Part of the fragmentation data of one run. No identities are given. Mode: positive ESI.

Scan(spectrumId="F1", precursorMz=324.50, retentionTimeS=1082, mz=np.array([147.0794, 151.0971, 212.2374, 279.2302, 283.1815, 291.2331, 301.1397, 304.2970, 305.3004, 307.2408]), rel_int=np.array([99, 15, 14, 18, 14, 17, 16, 100, 36, 17]))

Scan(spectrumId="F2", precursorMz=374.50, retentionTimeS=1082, mz=np.array([147.0786, 149.0225, 335.2694, 341.0930, 354.2115, 355.0642, 355.2301, 364.2534, 367.2451, 371.1115]), rel_int=np.array([48, 100, 23, 23, 41, 24, 22, 22, 27, 24]))

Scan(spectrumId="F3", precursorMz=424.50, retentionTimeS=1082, mz=np.array([151.0958, 177.1262, 319.2839, 357.2405, 367.3004, 377.2816, 395.2963, 396.2964, 413.3069, 414.2980]), rel_int=np.array([20, 21, 72, 35, 31, 25, 100, 28, 49, 22]))

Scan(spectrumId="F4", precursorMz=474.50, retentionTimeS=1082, mz=np.array([104.1053, 124.9992, 184.0722, 339.2881, 429.3359, 445.1189, 447.3460, 462.2983, 463.3088, 465.3560]), rel_int=np.array([99, 20, 100, 65, 19, 18, 22, 32, 19, 15]))

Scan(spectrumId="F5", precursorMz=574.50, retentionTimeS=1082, mz=np.array([104.1055, 501.2356, 502.2377, 551.3174, 560.3081, 561.3136, 562.3115, 563.3132, 567.3007, 570.3520]), rel_int=np.array([10, 29, 11, 6, 100, 51, 23, 9, 9, 6]))

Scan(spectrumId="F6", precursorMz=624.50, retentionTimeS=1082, mz=np.array([227.2002, 355.0678, 560.3047, 605.3490, 610.1846, 611.1824, 612.1796, 616.1725, 617.1758, 621.3597]), rel_int=np.array([24, 40, 33, 17, 57, 36, 26, 100, 35, 61]))

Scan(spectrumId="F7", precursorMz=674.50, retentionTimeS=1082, mz=np.array([227.2032, 429.0850, 520.3105, 560.3132, 616.1707, 617.1799, 661.4006, 665.3878, 666.3874, 671.4472]), rel_int=np.array([19, 33, 46, 26, 100, 34, 19, 91, 40, 22]))

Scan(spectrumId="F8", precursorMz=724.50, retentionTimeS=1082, mz=np.array([184.0718, 520.3115, 560.3123, 701.3903, 704.5042, 709.4141, 710.4213, 711.4092, 716.4839, 718.5519]), rel_int=np.array([49, 34, 47, 22, 23, 100, 44, 24, 18, 19]))

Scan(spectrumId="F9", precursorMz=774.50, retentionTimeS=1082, mz=np.array([184.0718, 737.4401, 753.4382, 754.4363, 758.5704, 759.5698, 760.5790, 761.5919, 769.4644, 770.4858]), rel_int=np.array([45, 6, 14, 6, 100, 53, 29, 11, 6, 7]))

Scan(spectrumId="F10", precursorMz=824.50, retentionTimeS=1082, mz=np.array([184.0708, 520.3087, 560.3055, 804.5536, 806.5620, 808.5750, 810.5882, 820.5281, 821.5449, 822.5223]), rel_int=np.array([72, 70, 60, 43, 82, 83, 100, 78, 47, 50]))

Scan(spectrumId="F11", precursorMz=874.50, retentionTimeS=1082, mz=np.array([504.3347, 520.3132, 544.3339, 546.4868, 560.3069, 561.3118, 857.5195, 864.5676, 872.3868, 872.5811]), rel_int=np.array([24, 70, 45, 28, 100, 35, 24, 55, 28, 24]))

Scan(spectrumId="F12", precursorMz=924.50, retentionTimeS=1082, mz=np.array([475.1598, 480.3037, 504.3437, 505.3478, 520.3157, 521.3193, 544.3397, 560.3113, 561.3245, 906.5333]), rel_int=np.array([22, 22, 54, 25, 100, 20, 31, 84, 25, 22]))

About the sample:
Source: Homo sapiens
MS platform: TripleTOF 5600+
Material: serum
Method: SWATH positive mode
Clinical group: NASH without carcinoma
Data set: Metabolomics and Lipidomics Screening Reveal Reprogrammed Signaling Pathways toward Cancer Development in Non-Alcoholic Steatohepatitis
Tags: NASH, HCC, Cancer, Metabolomics
Repository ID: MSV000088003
